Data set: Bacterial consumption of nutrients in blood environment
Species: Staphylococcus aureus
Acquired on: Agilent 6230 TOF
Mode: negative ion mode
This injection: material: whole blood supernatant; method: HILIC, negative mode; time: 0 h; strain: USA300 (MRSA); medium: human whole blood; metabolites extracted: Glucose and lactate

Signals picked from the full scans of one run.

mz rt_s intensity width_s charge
1065.926 851 9.0e3 121 -
255.960 851 7.3e3 13 -
446.896 852 7.5e3 23 -
250.956 853 7.6e3 20 -
111.861 854 1.4e4 21 -
136.863 854 6.2e3 7 -
186.970 855 7.0e3 31 -
194.961 857 1.8e4 6 -
474.859 858 6.8e3 89 -
294.948 859 6.7e3 32 -
324.920 859 6.4e3 18 -
362.907 860 7.2e3 12 -
206.962 860 6.6e3 24 -
326.910 862 7.6e3 32 -
284.929 863 7.1e3 10 -
410.889 865 7.4e3 102 -
398.897 865 6.4e3 58 -
235.948 866 7.1e3 44 -
550.845 866 6.5e3 62 -
1037.987 867 7.7e3 8 -
194.965 868 1.9e4 11 -
137.001 868 9.2e3 36 -
446.893 868 7.3e3 19 -
232.924 869 1.8e4 44 -
430.866 869 6.9e3 75 -
416.901 869 6.9e3 62 -
250.961 870 8.9e3 7 -
466.874 870 6.3e3 23 -
222.954 871 7.8e3 11 -
235.952 871 7.1e3 7 -
175.968 871 6.9e3 11 -
390.903 872 9.8e3 141 -
171.064 872 7.7e3 131 -
388.884 872 7.2e3 48 -
235.032 872 7.0e3 56 -
308.926 872 6.5e3 9 -
370.895 872 6.4e3 99 -
160.972 873 8.3e3 17 -
508.869 873 7.4e3 8 -
168.982 873 6.3e3 17 -
129.975 875 2.7e4 154 -
340.923 875 8.1e3 40 -
186.972 875 6.6e3 8 -
194.962 877 1.8e4 64 -
192.938 878 2.7e4 103 -
255.956 878 8.0e3 40 -
111.859 879 1.3e4 8 -
262.924 880 7.1e3 13 -
368.893 881 1.1e4 80 -
198.965 881 8.7e3 56 -
175.966 881 7.6e3 10 -
266.936 881 6.7e3 10 -
186.970 881 6.2e3 19 -
258.923 882 8.3e3 50 -
1037.995 883 9.0e3 8 -
296.941 883 6.2e3 8 -
250.960 884 8.4e3 25 -
408.890 884 7.8e3 7 -
374.902 885 6.3e3 15 -
1023.576 886 6.4e3 9 -
128.966 887 1.7e4 71 -
306.930 889 9.9e3 28 -
340.921 890 7.7e3 24 -
430.869 891 6.6e3 19 -
100.968 891 6.5e3 53 -
175.968 893 7.6e3 22 -
362.905 893 7.4e3 13 -
502.855 893 6.7e3 10 -
160.975 894 9.0e3 62 -
656.870 894 8.3e3 12 -
90.136 895 1.7e4 7 -
235.947 895 7.8e3 8 -
550.846 895 7.1e3 26 -
514.870 896 6.4e3 30 -
326.906 897 7.8e3 26 -
408.896 897 7.7e3 15 -
211.970 899 7.1e3 8 -
374.903 899 6.6e3 9 -
198.963 900 9.3e3 9 -
213.019 900 7.8e3 69 -
550.852 903 6.7e3 6 -
300.908 904 1.3e4 34 -
656.880 904 1.0e4 104 -
234.913 904 8.0e3 64 -
398.899 904 6.7e3 25 -
420.896 906 6.6e3 9 -
476.858 906 6.3e3 52 -
498.844 907 6.6e3 26 -
326.910 911 7.0e3 25 -
374.905 911 6.2e3 8 -
157.008 912 1.8e4 165 -
137.004 912 9.7e3 57 -
392.893 912 6.9e3 36 -
1021.621 913 1.3e4 12 -
430.864 913 7.1e3 48 -
959.994 913 7.1e3 211 -
524.842 914 6.2e3 9 -
220.956 915 9.8e3 15 -
196.950 915 9.0e3 27 -
213.019 916 6.3e3 7 -
